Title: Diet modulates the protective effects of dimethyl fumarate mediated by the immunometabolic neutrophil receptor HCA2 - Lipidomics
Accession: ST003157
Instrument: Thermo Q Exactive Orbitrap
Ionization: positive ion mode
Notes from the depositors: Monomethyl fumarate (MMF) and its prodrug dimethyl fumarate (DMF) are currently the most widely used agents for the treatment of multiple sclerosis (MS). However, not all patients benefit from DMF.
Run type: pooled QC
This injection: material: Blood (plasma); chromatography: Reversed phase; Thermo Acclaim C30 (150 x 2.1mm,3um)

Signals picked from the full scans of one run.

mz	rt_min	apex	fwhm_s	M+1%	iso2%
481.4241	19.17	1.6e5	11	-	-
535.4710	19.17	1.3e5	13	-	-
747.5891	19.17	1.2e5	10	-	-
1772.3933	19.17	1.1e5	10	170	-
1018.7811	19.20	5.4e5	10	63	-
1023.7389	19.20	3.9e5	11	72	-
1874.4395	19.20	3.6e5	10	135	97
922.7602	19.20	3.5e5	15	-	-
735.5676	19.20	3.3e5	16	53	-
901.7280	19.20	2.7e5	11	-	-
930.7519	19.20	2.3e5	15	70	-
1041.7116	19.20	2.1e5	10	82	-
935.7084	19.20	2.0e5	15	59	-
1132.8867	19.20	2.0e5	19	58	-
730.6121	19.20	1.4e5	16	-	-
689.5827	19.20	1.3e5	16	56	-
1044.7958	19.20	1.2e5	10	73	-
803.6356	19.24	2.2e5	11	48	-
798.6817	19.24	1.4e5	9	-	-
889.6672	19.27	5.9e5	10	64	-
571.4713	19.27	2.5e5	12	-	-
1824.4250	19.27	2.1e5	16	135	-
580.9033	19.27	2.0e5	64	-	-
863.6507	19.27	1.9e5	24	69	-
892.7387	19.30	5.0e6	12	64	-
897.6935	19.30	3.9e6	11	60	-
960.7753	19.30	5.1e5	18	62	36
913.6682	19.30	5.0e5	11	62	32
702.8632	19.30	2.0e5	125	-	-
687.5671	19.30	1.5e5	14	-	-
685.4343	19.30	1.4e5	50	-	-
918.8500	19.30	1.3e5	11	-	-
939.6823	19.32	1.9e6	18	70	29
783.6458	19.32	5.5e5	16	47	-
912.7643	19.32	4.0e5	21	62	-
917.7209	19.32	3.8e5	8	-	-
856.7220	19.32	3.5e5	19	-	-
430.9134	19.32	2.6e5	189	-	-
809.6610	19.32	2.4e5	16	62	-
891.7072	19.32	2.1e5	12	-	-
746.6988	19.32	1.3e5	7	-	-
778.6902	19.35	6.1e5	21	61	-
2110.5678	19.35	3.5e5	7	99	94
634.8759	19.35	1.9e5	166	-	-
1064.3004	19.35	1.9e5	9	121	-
915.6824	19.38	2.7e6	12	62	-
1025.7548	19.38	9.9e5	12	71	29
969.8301	19.38	1.4e5	11	-	-
577.5725	19.38	1.2e5	43	-	-
1020.7990	19.41	2.0e6	14	76	-
597.4866	19.41	1.9e6	12	41	-
877.7267	19.41	1.2e6	15	-	-
1776.4241	19.41	8.7e5	8	105	-
936.7755	19.41	8.1e5	14	59	-
1800.4248	19.41	6.3e5	14	95	-
1850.4414	19.41	4.0e5	8	146	-
898.7646	19.41	3.9e5	23	-	-
880.7377	19.41	3.6e5	19	47	-
956.7670	19.41	2.6e5	10	76	-
903.7205	19.41	2.3e5	12	-	-
885.6931	19.41	2.3e5	19	-	-
1103.6706	19.41	2.1e5	15	72	-
1876.4577	19.44	5.2e6	8	130	88
842.7216	19.44	5.1e6	19	64	-
816.7060	19.44	4.1e6	11	57	-
1424.3876	19.44	4.0e6	8	127	-
986.7894	19.44	3.8e6	11	49	12
623.5019	19.44	3.2e6	13	44	-
1826.4410	19.44	2.9e6	8	119	86
847.6771	19.44	2.5e6	30	64	-
985.7939	19.44	2.2e6	11	-	-
1017.7127	19.44	1.3e6	13	67	18
647.5021	19.44	9.1e5	11	45	-
1153.6845	19.44	5.6e5	11	77	-
882.7744	19.44	4.7e5	8	-	-
929.7494	19.44	4.6e5	13	-	-
1221.6716	19.44	4.5e5	8	-	-
804.7065	19.44	3.7e5	31	56	-
1926.4737	19.44	3.5e5	8	-	-
1774.4103	19.44	3.4e5	14	134	-
890.7805	19.44	3.2e5	41	63	-
887.7281	19.44	2.8e5	8	-	-
1290.6634	19.44	2.3e5	8	-	-
970.8363	19.44	2.2e5	12	-	-
548.5026	19.44	1.9e5	8	-	-
784.8654	19.44	1.9e5	43	-	-
1008.6862	19.44	1.9e5	6	-	-
724.7157	19.44	1.8e5	15	-	-
825.6945	19.44	1.5e5	8	-	-
961.7226	19.44	1.4e5	10	-	-
556.8586	19.44	1.4e5	26	-	-
811.6030	19.44	1.4e5	10	-	-
1290.4030	19.48	1.0e6	9	128	-
944.8695	19.48	9.9e5	11	-	-
835.6775	19.48	1.6e5	10	81	-
1698.3801	19.52	4.8e6	11	109	-
1749.3994	19.52	8.8e5	9	-	-
939.7832	19.52	2.7e5	16	-	-
886.7485	19.52	2.4e5	26	-	-
566.8883	19.52	2.1e5	145	-	-
831.7261	19.52	1.9e5	19	-	-
512.9165	19.52	1.9e5	141	-	-
968.7682	19.55	4.3e6	11	64	-
1489.3330	19.55	4.1e6	9	100	59
787.6200	19.55	3.2e6	11	59	22
1672.3654	19.55	3.0e6	9	126	91
1515.3499	19.55	2.3e6	9	93	47
1596.3328	19.55	1.1e6	11	92	-
871.7454	19.55	8.2e5	16	25	-
1015.7140	19.55	6.7e5	16	72	-
749.6652	19.55	6.0e5	9	-	-
889.6674	19.55	6.0e5	14	-	-
1723.3841	19.55	5.7e5	14	-	-
1748.3941	19.55	3.9e5	13	-	-
444.9290	19.55	2.9e5	182	-	-
730.8945	19.55	1.4e5	22	-	-
622.8920	19.55	1.3e5	16	-	-
1463.3163	19.60	3.3e6	9	108	51
761.6045	19.60	3.2e6	9	53	15
1622.3494	19.60	3.0e6	11	100	70
493.4242	19.60	2.8e6	12	33	-
577.5183	19.60	1.5e6	12	28	-
781.7022	19.60	1.5e6	12	78	-
807.7169	19.60	1.3e6	11	78	-
1510.2603	19.60	7.9e5	9	-	-
369.3504	19.60	6.7e5	14	27	-
657.5200	19.60	6.4e5	9	47	-
949.5944	19.60	5.1e5	12	59	-
1017.5802	19.60	4.1e5	9	-	-
830.6071	19.60	3.9e5	9	-	-
604.5365	19.60	3.0e5	14	-	-
910.7616	19.60	1.8e5	26	-	-
439.3770	19.64	2.1e6	12	28	-
1724.3934	19.64	1.0e6	14	98	-
1541.3663	19.64	6.9e5	9	-	-
711.5678	19.64	6.8e5	14	51	-
1643.4102	19.64	5.8e5	12	-	-
1543.3703	19.64	5.7e5	9	-	-
861.6923	19.64	5.4e5	19	46	-
938.7799	19.64	3.7e5	23	-	-
706.6124	19.64	3.6e5	14	-	-
1669.4206	19.64	3.2e5	9	-	-
830.7227	19.64	3.0e5	29	-	-
1619.4090	19.64	2.8e5	14	-	-
1648.3654	19.67	4.5e6	14	117	72
1572.3338	19.67	3.5e6	10	114	55
1700.3944	19.67	3.5e6	12	115	-
903.7419	19.67	2.1e6	12	67	26
932.7681	19.67	1.8e6	14	71	-
856.7376	19.67	1.6e6	14	60	-
924.7811	19.67	1.6e6	14	-	-
906.7532	19.67	1.3e6	12	74	-
1750.4076	19.67	1.1e6	12	84	-
801.6975	19.67	8.9e5	14	51	-
920.6957	19.67	8.5e5	33	-	-
937.7235	19.67	6.3e5	14	78	29
891.6649	19.67	5.7e5	7	-	-
911.7101	19.67	5.7e5	14	69	-
1645.4215	19.67	4.2e5	14	52	-
1197.6746	19.67	4.0e5	12	-	-
959.7870	19.67	3.8e5	40	-	-
716.8778	19.67	3.3e5	58	-	-
552.5056	19.67	1.7e5	12	-	-
519.4399	19.71	5.0e6	12	34	-
941.6979	19.71	4.0e6	17	70	-
1726.4101	19.71	3.0e6	14	111	-
1598.3482	19.71	2.3e6	12	135	63
839.6522	19.71	2.0e6	9	39	18
1777.4301	19.71	1.8e6	14	-	-
1625.3682	19.71	1.7e6	14	75	-
962.7898	19.71	1.6e6	15	64	-
1879.4777	19.71	1.6e6	12	-	-
813.6358	19.71	1.1e6	12	71	27
1776.4251	19.71	1.1e6	14	-	-
860.7439	19.71	6.5e5	9	-	-
1853.4618	19.71	5.8e5	14	-	-
834.7285	19.71	3.6e5	8	-	-
1043.7269	19.71	3.5e5	12	-	-
1139.3210	19.71	3.2e5	10	-	-
1722.4581	19.71	3.0e5	9	-	-
1027.6402	19.71	2.8e5	9	-	-
838.8363	19.71	1.8e5	62	-	-
1498.4080	19.76	4.0e6	10	138	-
991.7137	19.76	2.3e6	15	79	55
1828.4581	19.76	2.0e6	15	112	-
1012.8074	19.76	9.0e5	12	73	-
863.6910	19.76	8.6e5	10	-	-
1011.8110	19.76	5.0e5	10	-	-
963.7416	19.76	3.0e5	20	-	-
547.4713	19.79	3.5e6	20	41	-
1702.4076	19.79	2.1e6	22	93	51
1752.4239	19.79	2.1e6	15	120	-
1677.3991	19.79	1.5e6	15	58	-
827.7126	19.79	1.3e6	13	56	-
865.6671	19.79	1.3e6	13	68	-
1802.4417	19.79	1.2e6	19	134	-
886.7608	19.79	5.2e5	18	-	-
1905.4930	19.79	3.4e5	18	-	-
1672.4433	19.79	2.4e5	16	-	-
1001.8055	19.79	1.6e5	12	-	-
